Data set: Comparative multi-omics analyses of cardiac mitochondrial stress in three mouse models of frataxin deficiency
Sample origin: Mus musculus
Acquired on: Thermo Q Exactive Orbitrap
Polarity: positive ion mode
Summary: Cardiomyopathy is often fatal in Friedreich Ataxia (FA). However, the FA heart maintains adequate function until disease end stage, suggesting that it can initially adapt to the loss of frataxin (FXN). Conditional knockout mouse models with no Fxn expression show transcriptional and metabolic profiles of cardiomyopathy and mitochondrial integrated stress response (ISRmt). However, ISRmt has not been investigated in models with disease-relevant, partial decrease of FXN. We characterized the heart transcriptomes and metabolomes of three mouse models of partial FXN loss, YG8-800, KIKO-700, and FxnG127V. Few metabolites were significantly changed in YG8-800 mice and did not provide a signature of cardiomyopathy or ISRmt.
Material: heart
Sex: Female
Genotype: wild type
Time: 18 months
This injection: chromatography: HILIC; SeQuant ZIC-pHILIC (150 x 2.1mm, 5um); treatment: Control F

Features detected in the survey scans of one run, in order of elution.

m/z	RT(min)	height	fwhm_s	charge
860.114	10.34	8.1e4	5	-
191.128	10.34	7.0e4	17	-
103.087	10.34	6.7e4	14	-
112.023	10.36	2.8e5	11	-
413.998	10.36	2.7e5	20	-
84.044	10.36	2.5e5	5	-
230.186	10.36	2.0e5	17	-
189.123	10.36	1.6e5	11	-
114.055	10.36	1.4e5	7	-
249.110	10.36	1.1e5	7	-
161.071	10.36	1.1e5	12	-
648.062	10.36	8.9e4	5	-
279.093	10.36	8.5e4	13	-
195.088	10.36	8.5e4	16	-
210.170	10.36	8.4e4	10	-
82.048	10.36	7.3e4	8	-
110.071	10.38	4.9e5	22	-
349.117	10.38	2.8e5	7	-
230.044	10.38	2.1e5	9	-
184.073	10.38	1.9e5	12	-
287.048	10.38	1.9e5	10	-
228.232	10.38	1.6e5	76	-
259.092	10.38	1.6e5	7	-
213.098	10.38	1.6e5	14	-
144.982	10.38	1.5e5	14	-
213.160	10.38	1.5e5	26	-
190.050	10.38	1.5e5	5	-
176.092	10.38	1.2e5	13	-
169.079	10.38	1.2e5	19	-
230.140	10.38	1.2e5	12	-
192.086	10.38	1.1e5	6	-
105.074	10.38	1.0e5	7	-
354.285	10.38	9.5e4	15	-
330.010	10.40	4.0e5	21	-
685.203	10.40	1.6e5	13	-
171.095	10.40	1.5e5	23	-
447.347	10.40	1.5e5	21	-
186.185	10.40	1.4e5	20	-
167.081	10.40	1.2e5	11	-
117.102	10.40	1.1e5	5	-
168.048	10.42	3.9e5	19	-
885.124	10.42	1.7e5	7	-
255.028	10.42	1.5e5	13	-
398.033	10.44	4.3e5	24	-
697.101	10.44	4.1e5	11	-
698.100	10.44	3.5e5	12	-
895.136	10.44	2.5e5	9	-
830.629	10.44	2.4e5	6	-
822.116	10.44	2.2e5	9	2
195.123	10.44	2.2e5	460	-
379.050	10.44	1.9e5	7	-
251.015	10.44	1.8e5	7	-
880.102	10.44	8.8e4	7	-
80.964	10.46	4.6e5	9	-
630.073	10.46	3.4e5	12	-
233.113	10.46	2.5e5	6	-
144.048	10.46	2.2e5	21	-
100.050	10.46	2.2e5	38	-
270.010	10.46	2.1e5	9	-
345.078	10.46	2.0e5	15	-
119.060	10.46	8.6e4	18	-
85.052	10.46	7.4e4	16	-
83.453	10.46	4.6e4	7	-
505.057	10.48	3.8e5	9	-
239.081	10.48	3.5e5	9	-
103.131	10.48	3.4e5	27	-
144.045	10.48	2.6e5	14	-
190.119	10.48	2.1e5	12	-
102.091	10.48	1.9e5	6	-
688.587	10.48	1.9e5	8	-
884.622	10.48	1.9e5	7	-
705.614	10.48	1.7e5	11	-
956.644	10.48	1.0e5	7	-
398.021	10.48	9.9e4	18	-
769.621	10.48	9.0e4	13	-
395.074	10.50	3.3e5	12	-
391.284	10.52	4.9e5	565	-
167.041	10.52	4.6e5	18	-
149.038	10.52	4.5e5	18	-
167.043	10.52	3.9e5	16	-
523.048	10.52	3.4e5	28	-
128.107	10.52	2.4e5	26	-
879.109	10.52	2.0e5	8	-
189.030	10.52	1.9e5	12	-
173.080	10.52	1.9e5	15	-
698.600	10.52	1.0e5	11	-
273.018	10.52	1.0e5	22	-
759.608	10.52	9.9e4	13	-
107.070	10.52	6.7e4	23	-
74.023	10.52	6.2e4	9	-
497.125	10.52	6.2e4	16	-
126.007	10.54	4.4e5	7	-
125.993	10.54	3.3e5	13	-
260.135	10.54	2.5e5	11	-
136.022	10.54	1.8e5	49	-
112.039	10.54	1.6e5	26	-
697.602	10.54	7.5e4	15	-
126.034	10.56	5.1e5	15	-
126.001	10.56	3.8e5	13	-
959.670	10.56	3.0e5	9	-
126.039	10.56	2.9e5	19	-
126.044	10.56	2.6e5	14	-
153.066	10.56	1.9e5	23	-
793.203	10.56	1.8e5	7	-
71.902	10.56	1.4e5	11	-
147.064	10.58	4.3e5	8	-
543.175	10.58	2.9e5	13	-
213.142	10.58	2.3e5	7	-
760.220	10.58	2.2e5	23	-
110.007	10.58	7.0e4	13	-
75.031	10.58	6.9e4	8	-
130.056	10.59	4.2e5	16	-
832.239	10.59	1.6e5	11	-
85.793	10.59	6.5e4	6	-
149.083	10.61	4.4e5	18	-
147.091	10.61	4.2e5	16	-
130.061	10.61	2.6e5	21	-
114.062	10.61	2.6e5	6	-
668.190	10.61	1.4e5	12	-
759.222	10.63	3.1e5	19	-
137.071	10.63	2.8e5	30	-
97.040	10.63	2.5e5	368	-
294.149	10.63	1.6e5	8	-
147.510	10.63	1.5e5	7	-
810.132	10.63	1.2e5	8	-
86.060	10.65	2.8e5	33	-
202.123	10.65	2.7e5	25	-
685.203	10.65	1.8e5	11	-
87.044	10.65	1.7e5	11	-
163.075	10.65	1.7e5	42	-
610.184	10.65	1.5e5	6	-
136.112	10.65	1.4e5	29	-
215.158	10.65	1.1e5	5	-
150.058	10.65	1.1e5	19	-
122.084	10.67	2.6e5	5	-
118.065	10.67	1.2e5	8	-
267.076	10.67	1.1e5	9	-
229.227	10.67	1.1e5	35	-
470.154	10.67	1.0e5	6	-
354.285	10.67	1.0e5	11	-
226.050	10.67	9.6e4	9	-
170.096	10.67	9.5e4	22	-
154.134	10.69	5.0e5	11	-
124.087	10.69	4.0e5	43	-
146.165	10.69	3.0e5	13	-
147.093	10.69	2.8e5	5	-
174.128	10.69	1.6e5	35	-
99.055	10.69	1.5e5	40	-
331.002	10.69	1.5e5	73	-
199.180	10.69	1.5e5	414	-
310.038	10.69	1.4e5	19	-
182.081	10.69	1.3e5	35	-
120.056	10.69	1.1e5	66	-
310.114	10.69	1.0e5	17	-
574.095	10.69	1.0e5	8	-
446.187	10.69	1.0e5	11	-
544.102	10.69	9.2e4	6	-
181.097	10.69	9.0e4	7	-
419.088	10.69	8.1e4	7	-
186.112	10.69	7.6e4	18	-
215.223	10.71	3.0e5	17	-
169.058	10.71	2.9e5	10	-
114.062	10.71	2.0e5	13	-
114.062	10.71	1.6e5	26	-
227.061	10.71	1.3e5	26	-
195.031	10.71	1.3e5	19	-
168.077	10.71	1.2e5	28	-
152.056	10.71	1.1e5	23	-
333.177	10.71	1.1e5	11	-
508.105	10.71	9.3e4	6	-
358.197	10.71	9.2e4	10	-
95.024	10.71	8.8e4	12	-
345.139	10.71	8.1e4	12	-
536.166	10.71	8.0e4	29	-
794.129	10.71	7.9e4	5	-
435.052	10.71	6.8e4	6	-
204.123	10.73	3.8e5	36	-
201.054	10.73	3.0e5	10	-
229.155	10.73	1.9e5	33	-
140.002	10.73	1.8e5	32	-
139.050	10.73	1.6e5	413	-
160.133	10.73	1.5e5	28	-
106.086	10.73	1.4e5	14	-
183.086	10.73	1.4e5	10	-
167.082	10.73	1.2e5	33	-
397.124	10.73	1.1e5	17	-
155.081	10.73	1.1e5	241	-
177.066	10.73	9.3e4	7	-
387.198	10.73	8.3e4	12	-
420.332	10.73	7.8e4	28	-
82.048	10.73	6.4e4	18	-
201.124	10.73	6.0e4	5	-
154.086	10.73	5.9e4	8	-
914.146	10.75	5.0e5	7	1
73.788	10.75	2.8e5	5	-
206.077	10.75	2.7e5	43	-
291.119	10.75	1.8e5	19	-
258.075	10.75	1.5e5	6	-
182.032	10.75	1.4e5	25	-
304.150	10.75	1.4e5	8	-
